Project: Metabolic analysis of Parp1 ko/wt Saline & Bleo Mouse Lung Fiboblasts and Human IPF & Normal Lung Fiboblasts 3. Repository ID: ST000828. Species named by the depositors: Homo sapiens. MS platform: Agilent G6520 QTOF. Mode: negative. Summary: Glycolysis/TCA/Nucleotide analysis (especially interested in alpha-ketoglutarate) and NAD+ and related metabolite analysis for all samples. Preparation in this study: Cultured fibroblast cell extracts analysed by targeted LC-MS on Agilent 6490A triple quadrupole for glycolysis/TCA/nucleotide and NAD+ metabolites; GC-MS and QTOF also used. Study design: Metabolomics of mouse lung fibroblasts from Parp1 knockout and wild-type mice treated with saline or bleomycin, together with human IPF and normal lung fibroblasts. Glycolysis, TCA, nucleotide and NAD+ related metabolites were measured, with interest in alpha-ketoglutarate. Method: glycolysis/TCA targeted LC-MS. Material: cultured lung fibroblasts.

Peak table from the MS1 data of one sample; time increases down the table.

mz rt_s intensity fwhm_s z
174.952 2058 8.5e2 13 -
233.924 2058 5.5e2 12 -
780.023 2059 8.4e2 6 -
357.932 2059 5.8e2 25 -
249.970 2059 5.4e2 5 -
271.155 2059 5.1e2 8 -
1031.014 2060 1.0e3 199 -
325.012 2060 6.3e2 8 -
332.917 2060 6.0e2 25 -
152.935 2061 5.3e2 15 -
380.990 2061 5.3e2 11 -
136.931 2062 6.9e2 7 -
1080.006 2062 5.0e2 28 -
183.006 2062 5.0e2 16 -
968.995 2063 6.3e2 28 -
272.880 2064 5.3e2 17 -
253.216 2065 8.5e2 108 -
249.976 2065 6.0e2 7 -
116.072 2065 4.7e2 18 -
347.008 2066 4.9e2 30 -
269.245 2067 7.6e2 41 -
608.100 2069 5.5e2 9 -
263.051 2070 8.8e2 6 -
305.020 2071 7.4e2 39 -
1040.306 2071 6.0e2 6 -
293.179 2071 5.7e2 9 -
345.009 2071 4.9e2 9 -
136.935 2072 7.5e2 7 -
174.988 2072 5.2e2 7 -
281.248 2073 1.2e3 37 -
199.169 2073 6.4e2 38 -
235.182 2074 9.3e2 15 -
271.156 2074 6.0e2 24 -
1006.978 2074 5.9e2 52 -
225.082 2075 6.0e2 13 -
982.310 2075 5.3e2 10 -
177.041 2076 8.1e2 47 -
211.066 2076 5.5e2 11 -
209.936 2076 5.1e2 8 -
1010.014 2076 4.8e2 5 -
288.909 2077 8.8e2 24 -
1031.021 2077 8.8e2 14 -
780.029 2077 8.3e2 25 -
136.892 2077 6.5e2 6 -
325.016 2078 5.7e2 18 -
262.060 2078 5.6e2 26 -
311.166 2078 5.2e2 4 -
962.998 2078 4.7e2 13 -
249.974 2079 6.3e2 18 -
329.092 2080 5.2e2 15 -
265.145 2080 4.8e2 6 -
211.063 2080 4.7e2 12 -
423.093 2081 5.4e2 11 -
593.974 2081 5.1e2 32 -
388.819 2081 5.1e2 6 -
274.052 2082 8.6e2 31 -
345.086 2082 5.5e2 9 -
223.020 2083 5.6e2 7 -
339.026 2083 5.0e2 18 -
257.928 2084 5.3e2 15 -
183.003 2085 6.0e2 17 -
330.915 2086 1.2e3 16 -
150.934 2090 4.9e2 14 -
796.021 2091 7.8e2 53 -
325.021 2091 7.2e2 10 -
715.971 2091 6.6e2 25 -
262.065 2091 5.9e2 6 -
314.904 2092 5.6e2 14 -
284.269 2094 1.1e3 6 -
225.075 2094 5.6e2 9 -
969.000 2095 7.0e2 23 -
